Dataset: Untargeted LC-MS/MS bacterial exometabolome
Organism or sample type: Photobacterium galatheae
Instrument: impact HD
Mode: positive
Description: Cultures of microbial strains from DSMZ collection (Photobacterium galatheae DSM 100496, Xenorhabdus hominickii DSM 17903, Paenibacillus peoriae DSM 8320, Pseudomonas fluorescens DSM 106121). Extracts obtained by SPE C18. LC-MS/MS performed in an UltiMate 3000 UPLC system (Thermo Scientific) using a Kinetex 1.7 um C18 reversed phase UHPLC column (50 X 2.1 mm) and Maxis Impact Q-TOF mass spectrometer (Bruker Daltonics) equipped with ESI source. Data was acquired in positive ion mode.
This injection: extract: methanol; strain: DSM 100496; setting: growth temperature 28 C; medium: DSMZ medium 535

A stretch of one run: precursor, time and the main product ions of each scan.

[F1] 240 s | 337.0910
strong (>30%): 110.029
medium (5-30%): 266.141 248.129 244.144 226.131 217.107 155.060 147.078 130.048 129.064 120.041 111.033 84.033 70.013

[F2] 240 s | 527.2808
strong (>30%): 527.282 414.191
medium (5-30%): 415.197 368.184 344.155 343.149 310.169 309.167 297.141 136.039 129.064 110.030 101.025 70.013

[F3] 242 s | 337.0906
strong (>30%): 244.144 110.029
medium (5-30%): 337.091 266.145 240.107 217.108 155.060 147.078 130.048 129.064 120.040 111.032 84.033 70.013

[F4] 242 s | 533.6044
strong (>30%): 266.141 227.078 129.064 116.030 110.029
medium (5-30%): 526.245 395.191 385.674 371.680 326.154 226.132 197.097 120.041 70.013

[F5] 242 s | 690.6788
strong (>30%): 429.210 428.209 331.147 226.094 120.040
medium (5-30%): 485.240 397.156 380.162 326.193 323.154 296.144 269.083 212.113 195.085

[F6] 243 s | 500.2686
strong (>30%): 500.269
medium (5-30%): 443.246 400.176 397.236 330.153 273.140 245.142
weak (<5%): 444.248 398.242 343.148 312.142 120.041 116.030 110.030

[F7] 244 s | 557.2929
strong (>30%): 360.181 295.147 263.120 70.013
medium (5-30%): 361.182 264.121 229.129 170.086 147.077 129.066 120.040 116.031 110.029 86.049

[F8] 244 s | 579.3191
strong (>30%): 432.204 236.087 223.131 183.120
medium (5-30%): 434.152 433.208 382.166 326.191 263.125 251.128 237.091 211.119 120.040 110.029

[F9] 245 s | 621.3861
strong (>30%): 558.014 540.003 477.982 306.154 278.157 136.039
medium (5-30%): 475.987 455.981 419.247 415.963 393.961 307.159 279.161 203.113

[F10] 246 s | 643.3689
strong (>30%): 643.369
medium (5-30%): 641.356 531.286 530.280 459.241 428.201
weak (<5%): 543.280 532.289 484.275 430.195 287.171 235.093 86.048 70.012

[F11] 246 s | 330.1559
strong (>30%): 149.026
medium (5-30%): 314.125 280.107 279.049 254.048 245.100 169.027 150.026 136.036 120.041 107.004 104.991 98.931 86.049

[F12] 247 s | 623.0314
strong (>30%): 623.031 540.002 477.983 306.153
medium (5-30%): 558.013 475.987 455.982 415.961 413.968 393.960 278.156 158.084 136.039 120.041

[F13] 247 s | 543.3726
strong (>30%): 228.136 200.137 86.049
medium (5-30%): 342.238 341.231 316.209 229.138 203.113 201.142 185.100 157.100
weak (<5%): 204.114 132.064 110.030

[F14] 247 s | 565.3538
strong (>30%): 565.356 452.266
medium (5-30%): 453.269 381.226
weak (<5%): 493.295 434.260 406.256 382.225 380.204 335.213 262.124 234.128 120.040 86.049

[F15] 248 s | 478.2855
strong (>30%): 120.041
medium (5-30%): 337.097 317.147 291.163 262.160 244.146 244.091 156.045 125.056 121.046 116.025 111.034 86.048 70.014

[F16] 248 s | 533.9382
strong (>30%): 227.078 129.065 116.030 110.029
medium (5-30%): 395.192 371.681 312.137 266.143 229.134 226.129 197.103 195.090 169.104 70.014

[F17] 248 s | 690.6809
strong (>30%): 460.191 428.204 364.134 363.135 336.141 335.136 326.194 211.119 183.120
medium (5-30%): 429.208 331.146 323.157 212.119 120.041

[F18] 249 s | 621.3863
strong (>30%): 558.015 540.003 477.984 306.154
medium (5-30%): 475.988 455.981 415.963 413.968 393.961 331.940 278.156 203.111 158.084 120.041

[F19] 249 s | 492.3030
strong (>30%): 262.160 120.041
medium (5-30%): 290.158 263.163 203.112 121.043 86.049
weak (<5%): 431.264 291.157 244.148 125.056 110.029

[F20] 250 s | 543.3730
strong (>30%): 355.252 228.135 200.138 86.049
medium (5-30%): 341.228 316.207 316.126 293.125 262.128 229.137 203.111 185.100 157.100 132.063

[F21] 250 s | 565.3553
strong (>30%): 565.357 452.265
medium (5-30%): 453.267 381.224 380.201 308.140 262.124 234.128 120.041 110.030 86.050 83.996
weak (<5%): 406.258 229.093

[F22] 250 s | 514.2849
strong (>30%): 308.142
medium (5-30%): 514.284 502.216 448.168 443.245 430.157 330.155 309.144 281.115 272.109 86.049
weak (<5%): 449.173 355.249 294.142

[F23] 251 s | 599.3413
strong (>30%): 599.342 486.253
medium (5-30%): 543.247 487.256 415.211 262.124 234.126
weak (<5%): 544.250 527.282 440.245 416.215 414.192 369.204 120.041

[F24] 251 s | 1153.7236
strong (>30%): 446.259 375.217 316.208 262.124
medium (5-30%): 577.359 559.348 447.262 376.221 317.212 263.127 234.126 203.113 185.100
weak (<5%): 578.362

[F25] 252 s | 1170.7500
strong (>30%): 599.341
medium (5-30%): 600.344 577.359 446.258 375.217 316.208 262.124
weak (<5%): 615.307 578.362 447.261 376.220

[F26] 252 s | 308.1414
strong (>30%): 308.142 272.110 263.050 245.038 238.053 236.037 224.075 220.040 202.072 175.042 120.040 86.049
medium (5-30%): 281.061 166.034

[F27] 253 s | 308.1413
strong (>30%): 308.141 281.062 272.110 263.050 245.038 238.052 236.036 224.076 220.040 175.043 120.040 86.049
medium (5-30%): 277.088 202.071

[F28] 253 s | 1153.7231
strong (>30%): 446.258 375.217 316.208 262.124
medium (5-30%): 578.363 577.358 559.347 447.262 376.220 263.128 234.126 203.113 185.099
weak (<5%): 317.211

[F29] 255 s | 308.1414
strong (>30%): 308.140 281.062 263.051 245.039 238.052 236.037 224.075 220.039 175.042 86.049
medium (5-30%): 272.110 218.024 202.072 120.040

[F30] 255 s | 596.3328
strong (>30%): 486.252 375.217 262.124 234.126
medium (5-30%): 543.247 487.256 446.259 415.211 376.220 316.208 263.127 203.113 185.100 120.041

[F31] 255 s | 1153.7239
strong (>30%): 446.255 375.216 316.207 262.124
medium (5-30%): 622.329 621.324 599.337 577.358 447.266 376.220 263.129 234.125 203.113 185.099

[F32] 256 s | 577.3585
strong (>30%): 262.124 234.126 120.041
medium (5-30%): 375.218 263.127 235.129 203.113 185.099 157.100 132.064 121.045 86.049
weak (<5%): 376.220 316.209

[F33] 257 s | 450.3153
strong (>30%): 415.295 414.292 339.255 321.244 215.155
medium (5-30%): 340.258 229.135 211.123 201.137 161.099 158.048 147.082 135.079 107.043

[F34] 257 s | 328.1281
strong (>30%): 298.115 268.102 238.088
medium (5-30%): 328.129 299.119 289.109 287.112 275.110 269.107 259.096 257.098 245.097 239.093
weak (<5%): 208.073

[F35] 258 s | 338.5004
strong (>30%): 244.143 110.029
medium (5-30%): 266.143 245.148 226.130 226.106 217.108 155.057 147.078 130.049 129.064 120.040 84.034 70.013

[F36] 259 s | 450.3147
strong (>30%): 414.292 339.257 321.244
medium (5-30%): 415.294 337.238 229.169 229.135 215.154 187.120 161.099 159.084 147.082 121.061 110.030

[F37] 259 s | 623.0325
strong (>30%): 623.033 540.003
medium (5-30%): 558.015 541.005 477.984 475.988 455.980 415.966 413.968 393.959 351.951 331.939
weak (<5%): 457.975 395.960

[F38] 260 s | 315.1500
strong (>30%): 315.150 281.062 272.111 263.050 258.111 245.038 238.052 236.037 224.076 220.040 175.042 166.036 149.025 86.049

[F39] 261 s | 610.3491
strong (>30%): 500.269 389.233 276.141 248.143
medium (5-30%): 543.246 501.272 460.274 429.228 390.238 316.209 277.144 203.112 185.099 120.041

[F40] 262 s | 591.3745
strong (>30%): 276.141 248.143 120.041
medium (5-30%): 389.234 290.157 277.144 262.160 249.147 203.112 185.100 157.101 132.064 121.045 86.049

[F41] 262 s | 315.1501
strong (>30%): 315.150 281.116 272.109 267.115 263.051 258.110 238.051 236.036 224.077 220.039 175.040 149.025 120.041 86.049

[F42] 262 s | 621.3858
strong (>30%): 540.003 290.158 262.160 120.041
medium (5-30%): 558.015 477.983 475.987 403.250 291.161 263.163 219.109 201.097 173.097 86.049

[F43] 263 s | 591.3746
strong (>30%): 276.141 248.143 120.041
medium (5-30%): 390.237 389.234 316.209 277.145 249.147 203.113 185.100 157.100 132.064 121.045 86.049

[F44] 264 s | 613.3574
strong (>30%): 613.357 500.269
medium (5-30%): 501.272 429.228
weak (<5%): 611.304 527.281 502.274 482.258 454.262 430.232 414.190 383.220 343.148 248.144

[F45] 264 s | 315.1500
strong (>30%): 315.152 263.051 254.228 238.052 220.041 175.043 149.025 86.048
medium (5-30%): 313.107 272.110 258.111 245.038 236.036 224.076

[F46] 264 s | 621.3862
strong (>30%): 558.013 540.004 477.984 290.158 262.160 120.041
medium (5-30%): 541.005 475.986 455.981 415.968 403.250 393.962 263.163 219.109

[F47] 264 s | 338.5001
strong (>30%): 244.144 147.078 110.030
medium (5-30%): 313.175 266.141 248.128 226.131 217.109 184.077 130.049 129.064 120.041 84.034 70.013

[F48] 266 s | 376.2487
strong (>30%): 376.249 302.170 292.185
medium (5-30%): 303.174 293.171 275.158 218.103 209.103 208.119
weak (<5%): 358.237 294.173 219.089 210.104 125.032

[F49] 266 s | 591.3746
strong (>30%): 290.158 262.160 120.041
medium (5-30%): 403.249 302.190 291.162 276.140 263.163 248.143 189.094 171.080 132.064 121.044 86.049

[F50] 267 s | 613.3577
strong (>30%): 613.357 500.269
medium (5-30%): 501.270 400.176
weak (<5%): 611.336 513.263 502.272 499.286 454.259 429.229 401.175 398.236 397.238 110.028

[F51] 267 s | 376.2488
strong (>30%): 376.249 302.171 292.185
medium (5-30%): 303.171 293.172 275.156 218.104 209.103 208.119
weak (<5%): 358.235 276.162 219.106 219.089 126.018

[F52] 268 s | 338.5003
strong (>30%): 244.144 147.077 110.029
medium (5-30%): 313.170 266.141 248.128 226.103 217.107 182.081 130.048 129.064 120.040 84.033 70.014

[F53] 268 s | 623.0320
strong (>30%): 623.032 540.003 514.285 290.158 262.161
medium (5-30%): 558.014 515.287 477.983 443.244 403.250 291.161 203.112 185.099 120.041

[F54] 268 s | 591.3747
strong (>30%): 480.299
medium (5-30%): 493.296 481.302 434.291 409.258 380.205 256.170 228.173
weak (<5%): 410.262 369.264 363.251 203.112 120.041 86.049

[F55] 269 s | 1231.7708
strong (>30%): 628.378 627.375
medium (5-30%): 629.380 474.291 404.253 403.250 290.158
weak (<5%): 643.339 606.394 605.391 475.295 316.208 291.161

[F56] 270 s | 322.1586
strong (>30%): 322.159 281.116 272.109 263.051 245.038 238.053 224.077 220.042 175.042 86.049
medium (5-30%): 313.107 236.037 216.091 120.041

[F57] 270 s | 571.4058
strong (>30%): 256.171 228.172 86.049
medium (5-30%): 370.262 369.264 316.209 257.173 229.177 203.114 186.103 185.099 157.102 132.063
weak (<5%): 158.104

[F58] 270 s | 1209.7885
strong (>30%): 474.292 403.251 316.208 290.158
medium (5-30%): 606.395 605.392 587.381 475.295 404.254 317.212 291.162 262.161 203.113 185.100

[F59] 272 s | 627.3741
strong (>30%): 627.375 514.286
medium (5-30%): 543.247 515.289 443.245
weak (<5%): 544.250 527.282 516.292 468.279 414.192 397.237 290.158 262.161 120.041

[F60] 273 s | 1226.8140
strong (>30%): 627.374
medium (5-30%): 628.377 605.392 475.295 474.292 404.254 403.250 316.208 290.158
weak (<5%): 643.339 606.395 587.380 291.162 262.160

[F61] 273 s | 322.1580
strong (>30%): 322.158 272.110 263.051 245.039 238.053 224.076 220.040 175.042 86.049
medium (5-30%): 281.116 281.063 236.036 216.090 120.041

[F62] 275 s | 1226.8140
strong (>30%): 627.374
medium (5-30%): 628.377 605.391 474.291 404.254 403.250 316.208 290.158
weak (<5%): 643.339 606.394 475.294 291.161

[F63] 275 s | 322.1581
strong (>30%): 322.159 313.107 281.062 272.110 263.050 245.039 238.052 236.036 224.076 220.040 216.090 175.042 120.040 86.049

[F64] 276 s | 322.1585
strong (>30%): 322.159 281.063 272.110 263.050 245.037 238.053 236.036 224.074 220.040 216.090 175.042 120.041 86.049
medium (5-30%): 281.117

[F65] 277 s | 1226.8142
strong (>30%): 627.373
medium (5-30%): 628.377 605.391 474.291 403.250 316.209 290.157
weak (<5%): 606.394 488.308 475.295 417.267 404.253 304.174 291.160

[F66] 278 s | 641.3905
strong (>30%): 641.390 528.302
medium (5-30%): 529.305 457.262
weak (<5%): 543.247 530.308 527.282 482.293 458.265 414.191 411.253 304.176 276.177 120.041

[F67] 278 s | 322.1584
strong (>30%): 322.155 281.116 272.110 263.048 250.122 238.053 222.086 220.040 175.040 120.041 86.050
medium (5-30%): 313.107 236.036 216.088

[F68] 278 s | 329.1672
strong (>30%): 329.167 272.110 263.051 238.053 86.049
medium (5-30%): 281.119 281.062 245.037 224.076 223.099 220.041 175.042 149.025 120.041

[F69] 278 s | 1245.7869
strong (>30%): 642.393 641.390 628.377 627.374
medium (5-30%): 643.396 629.379
weak (<5%): 488.309 418.269 417.267 403.249 316.208 304.176 290.159

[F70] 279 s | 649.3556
strong (>30%): 649.356 559.222 549.263 417.264 337.090 304.175 276.177 120.040
medium (5-30%): 560.219 428.118 305.180 203.113 185.101 157.101

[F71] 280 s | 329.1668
strong (>30%): 329.166 272.110 263.050 175.042 86.049
medium (5-30%): 281.119 281.063 245.039 238.053 236.036 224.075 223.097 220.039 120.041

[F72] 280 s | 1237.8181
strong (>30%): 488.308 417.267 316.208 304.175
medium (5-30%): 620.411 619.407 601.395 489.311 418.270 317.212 305.178 276.178 203.112 185.099

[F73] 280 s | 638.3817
strong (>30%): 528.301 417.267 304.174 276.177
medium (5-30%): 581.329 543.247 529.304 488.308 418.269 316.208 305.178 203.113 185.099 120.041

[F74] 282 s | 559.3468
strong (>30%): 375.217 262.124 234.126 216.113 120.041
medium (5-30%): 446.258 418.262 287.157 263.127 259.160 244.111 185.099 157.101 86.049

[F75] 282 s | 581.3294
strong (>30%): 581.330
medium (5-30%): 469.244 468.241 397.200
weak (<5%): 470.247 467.255 450.227 423.234 422.233 398.203 351.191 284.107 266.095

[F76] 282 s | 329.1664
strong (>30%): 329.167 272.113 263.050 86.049
medium (5-30%): 313.109 281.120 245.038 238.051 224.076 223.098 220.040 215.072 175.043 166.033

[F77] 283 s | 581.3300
strong (>30%): 581.330
medium (5-30%): 469.245 468.241 397.200
weak (<5%): 511.250 470.247 467.259 450.229 422.233 398.202 398.159 379.190 351.192 284.105

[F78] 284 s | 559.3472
strong (>30%): 375.216 262.123 234.126 216.114 120.041
medium (5-30%): 446.257 418.261 347.221 287.157 263.127 259.160 244.111 157.100 86.049

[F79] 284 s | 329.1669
strong (>30%): 329.169 263.052 245.037 238.053 224.074 220.042 218.021 175.041 166.034 149.023 86.049
medium (5-30%): 281.124 268.101 120.041

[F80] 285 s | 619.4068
strong (>30%): 304.175 276.177 120.041
medium (5-30%): 558.014 540.002 477.983 417.266 305.179 277.180 203.112 185.100 157.100 121.044 86.049

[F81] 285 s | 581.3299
strong (>30%): 581.330
medium (5-30%): 469.245 468.241 397.199
weak (<5%): 511.249 470.247 467.258 450.226 423.237 422.233 398.204 352.195 351.191 284.109

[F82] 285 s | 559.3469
strong (>30%): 375.217 262.124 234.125 216.113 120.040
medium (5-30%): 446.259 418.262 347.220 263.127 259.161 244.112 185.100 157.101 86.049

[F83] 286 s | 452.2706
strong (>30%): 311.243
medium (5-30%): 363.172 313.153 312.246 300.135 280.246 215.086 187.087 183.120 123.076 110.030 105.027 81.020 70.017

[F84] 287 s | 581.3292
strong (>30%): 581.330 468.240
medium (5-30%): 469.243 397.201
weak (<5%): 553.212 511.252 470.246 467.258 450.218 422.235 398.204 351.195 338.193 266.098

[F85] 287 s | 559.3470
strong (>30%): 375.217 262.122 259.159 234.127 216.113 120.040
medium (5-30%): 446.256 418.261 347.223 287.158 263.126 188.114 185.099 86.049

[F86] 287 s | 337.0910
strong (>30%): 337.093 110.029 70.013
medium (5-30%): 292.967 244.144 240.108 217.108 203.090 147.078 130.049 123.016 120.041 103.010 84.033

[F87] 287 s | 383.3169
strong (>30%): 147.077 130.048 129.064 84.033
medium (5-30%): 383.318 162.073 155.061 135.080 131.052 121.060 110.029 105.027 102.048 85.035

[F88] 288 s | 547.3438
strong (>30%): 547.343 434.255
medium (5-30%): 435.256 380.947 363.215 337.101 317.207 316.946 110.030
weak (<5%): 447.175 247.106 169.068 86.050

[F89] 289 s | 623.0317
strong (>30%): 623.032 540.004
medium (5-30%): 621.424 558.015 541.001 514.287 512.270 477.983 475.986 455.980 415.962 413.968 393.962 331.941

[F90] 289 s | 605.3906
strong (>30%): 290.157 262.160 244.148 120.041
medium (5-30%): 472.274 462.289 403.250 291.161 275.157 272.146 263.164 219.110 173.097 86.049

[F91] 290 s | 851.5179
strong (>30%): 851.513
medium (5-30%): 849.521 848.530 847.526 678.393 677.389 596.343 595.353
weak (<5%): 741.446 740.463 626.350 625.356 565.233 360.183
